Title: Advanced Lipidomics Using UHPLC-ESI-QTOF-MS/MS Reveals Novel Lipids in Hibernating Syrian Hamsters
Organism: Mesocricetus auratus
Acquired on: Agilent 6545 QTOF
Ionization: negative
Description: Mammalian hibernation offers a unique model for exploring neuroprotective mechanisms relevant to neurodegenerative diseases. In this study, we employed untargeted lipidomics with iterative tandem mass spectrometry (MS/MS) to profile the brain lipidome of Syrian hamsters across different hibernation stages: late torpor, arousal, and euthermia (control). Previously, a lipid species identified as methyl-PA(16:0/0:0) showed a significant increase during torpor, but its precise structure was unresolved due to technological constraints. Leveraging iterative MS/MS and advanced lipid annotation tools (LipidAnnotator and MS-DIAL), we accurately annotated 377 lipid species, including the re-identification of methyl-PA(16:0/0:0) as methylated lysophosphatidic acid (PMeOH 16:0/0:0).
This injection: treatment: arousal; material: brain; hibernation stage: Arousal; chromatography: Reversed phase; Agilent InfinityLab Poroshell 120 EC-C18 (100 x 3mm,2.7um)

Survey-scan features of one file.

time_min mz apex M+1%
0.72 275.088 1.4e3 -
0.72 396.054 1.3e3 -
0.72 238.038 1.2e3 -
0.72 126.056 1.2e3 -
0.72 320.060 1.2e3 -
0.72 224.023 1.2e3 -
0.72 230.067 1.1e3 -
0.72 345.141 1.1e3 -
0.72 142.015 1.0e3 -
0.72 267.010 1.0e3 -
0.72 323.047 9.7e2 -
0.72 425.069 9.3e2 -
0.72 270.027 9.2e2 -
0.72 158.045 9.2e2 -
0.72 102.974 8.7e2 -
0.72 290.035 8.7e2 -
0.72 155.081 8.4e2 -
0.72 202.036 7.6e2 -
0.72 148.007 7.3e2 -
0.73 198.988 5.9e3 -
0.73 169.062 4.6e3 -
0.73 147.029 4.2e3 -
0.73 172.989 3.9e3 -
0.73 144.030 3.9e3 -
0.73 154.013 3.3e3 -
0.73 218.066 2.8e3 -
0.73 189.040 2.7e3 -
0.73 182.045 2.3e3 -
0.73 138.056 2.2e3 -
0.73 156.066 2.2e3 -
0.73 139.007 2.1e3 -
0.73 287.050 2.1e3 -
0.73 204.051 1.9e3 -
0.73 185.056 1.9e3 -
0.73 145.013 1.8e3 -
0.73 103.003 1.7e3 -
0.73 116.035 1.7e3 -
0.73 207.065 1.6e3 -
0.73 160.061 1.6e3 -
0.73 175.023 1.4e3 -
0.73 172.061 1.4e3 -
0.73 142.051 1.4e3 -
0.73 149.060 1.3e3 -
0.73 110.025 1.3e3 -
0.73 233.045 1.1e3 -
0.73 193.050 1.1e3 -
0.73 225.985 9.8e2 -
0.73 181.992 9.5e2 -
0.73 966.001 9.4e2 -
0.73 111.044 8.9e2 -
0.73 219.066 8.7e2 -
0.73 304.048 8.6e2 -
0.73 171.067 8.5e2 -
0.73 204.004 7.9e2 -
0.74 163.040 5.6e3 -
0.74 168.027 4.3e3 -
0.74 221.045 3.1e3 -
0.74 271.004 2.6e3 -
0.74 341.108 2.6e3 -
0.74 221.082 1.4e3 -
0.75 232.046 3.4e3 -
0.75 160.896 3.3e3 -
0.75 130.992 1.8e3 -
0.75 233.079 1.7e3 -
0.75 194.987 1.1e3 -
0.75 1083.983 5.3e3 25
0.75 171.028 4.9e3 -
0.75 201.038 4.7e3 -
0.75 243.062 3.6e3 15
0.75 239.076 3.4e3 -
0.75 257.076 3.3e3 -
0.75 242.076 2.8e3 -
0.75 131.012 2.7e3 -
0.75 100.040 2.4e3 -
0.75 209.066 2.3e3 -
0.75 203.020 2.3e3 -
0.75 188.020 2.2e3 -
0.75 206.010 2.0e3 -
0.75 222.098 1.8e3 -
0.75 244.985 1.8e3 -
0.75 236.019 1.5e3 -
0.75 101.003 1.4e3 -
0.75 180.990 1.4e3 -
0.75 283.114 1.3e3 -
0.75 380.075 1.3e3 -
0.75 115.040 1.3e3 -
0.75 333.094 1.1e3 -
0.75 149.044 9.7e2 -
0.75 292.058 9.5e2 -
0.75 340.959 9.1e2 -
0.75 282.084 8.8e2 -
0.76 212.065 5.7e3 -
0.76 356.117 4.0e3 19
0.76 222.134 3.9e3 -
0.76 1085.893 3.8e3 27
0.76 227.065 3.6e3 -
0.76 430.071 3.2e3 -
0.76 310.116 2.7e3 -
0.76 184.059 2.5e3 -
0.76 223.019 2.4e3 -
0.76 451.329 2.4e3 35
0.76 139.984 2.2e3 -
0.76 230.986 2.1e3 -
0.76 320.997 2.0e3 -
0.76 282.155 1.9e3 -
0.76 183.005 1.9e3 -
0.76 108.902 1.7e3 -
0.76 305.023 1.6e3 -
0.76 220.082 1.5e3 -
0.76 299.094 1.3e3 -
0.76 103.040 1.2e3 -
0.76 217.010 1.2e3 -
0.76 131.070 1.2e3 -
0.76 317.139 1.1e3 -
0.76 418.974 1.1e3 -
0.76 314.088 1.0e3 -
0.76 252.145 9.8e2 -
0.76 326.110 8.7e2 -
0.76 342.958 8.6e2 -
0.76 1062.018 7.8e2 -
0.77 172.025 5.8e3 -
0.77 325.125 2.1e3 -
0.77 228.039 1.6e3 -
0.77 266.089 1.3e3 -
0.77 396.126 1.3e3 -
0.77 234.019 1.3e3 -
0.77 238.994 1.3e3 -
0.77 243.038 1.3e3 -
0.77 336.971 1.2e3 -
0.77 251.991 1.2e3 -
0.77 197.020 9.5e2 -
0.77 109.040 9.5e2 -
0.77 434.948 9.4e2 -
0.77 216.048 9.0e2 -
0.77 367.106 8.1e2 -
0.77 308.032 7.8e2 -
0.78 116.072 5.6e3 13
0.78 277.073 2.5e3 -
0.78 209.104 2.2e3 -
0.78 107.036 2.0e3 -
0.78 164.039 1.9e3 -
0.78 298.113 1.9e3 -
0.78 158.988 1.1e3 -
0.78 184.002 1.1e3 -
0.78 296.083 9.4e2 -
0.78 1077.992 9.1e2 -
0.78 302.076 7.4e2 -
0.79 122.025 2.6e3 -
0.79 189.057 2.1e3 -
0.79 279.087 1.2e3 -
0.79 169.986 1.0e3 -
0.79 286.103 1.0e3 -
0.79 310.150 8.4e2 -
0.80 108.020 5.6e3 -
0.80 205.051 4.9e3 -
0.80 114.024 4.4e3 -
0.80 117.036 1.9e3 -
0.80 212.090 1.7e3 -
0.80 280.982 1.6e3 -
0.80 181.034 1.5e3 -
0.80 204.056 1.1e3 -
0.80 140.977 1.0e3 -
0.80 313.114 9.5e2 -
0.80 159.044 8.2e2 -
0.80 176.011 8.0e2 -
0.80 272.086 7.8e2 -
0.80 155.012 7.3e2 -
0.80 169.087 2.4e3 -
0.80 166.050 2.1e3 -
0.80 242.175 2.0e3 -
0.80 225.059 1.4e3 -
0.80 159.102 1.4e3 -
0.80 161.060 1.2e3 -
0.80 171.981 9.3e2 -
0.80 161.024 8.8e2 -
0.80 124.961 8.7e2 -
0.80 132.013 7.8e2 -
0.80 199.133 7.5e2 -
0.80 182.984 7.5e2 -
0.80 105.052 7.3e2 -
0.81 171.102 4.6e3 15
0.81 111.004 3.8e3 -
0.81 125.097 2.4e3 -
0.81 276.067 2.3e3 -
0.81 201.113 2.3e3 -
0.81 110.007 1.9e3 -
0.81 1006.009 1.9e3 27
0.81 330.979 1.6e3 -
0.81 269.032 1.5e3 -
0.81 262.050 1.4e3 -
0.81 249.026 1.3e3 -
0.81 207.048 1.3e3 -
0.81 218.078 1.1e3 -
0.81 146.966 1.0e3 -
0.81 183.102 1.0e3 -
0.81 268.036 9.3e2 -
0.81 228.065 8.9e2 -
0.81 252.063 8.8e2 -
0.82 144.045 4.8e3 -
0.82 148.041 4.4e3 -
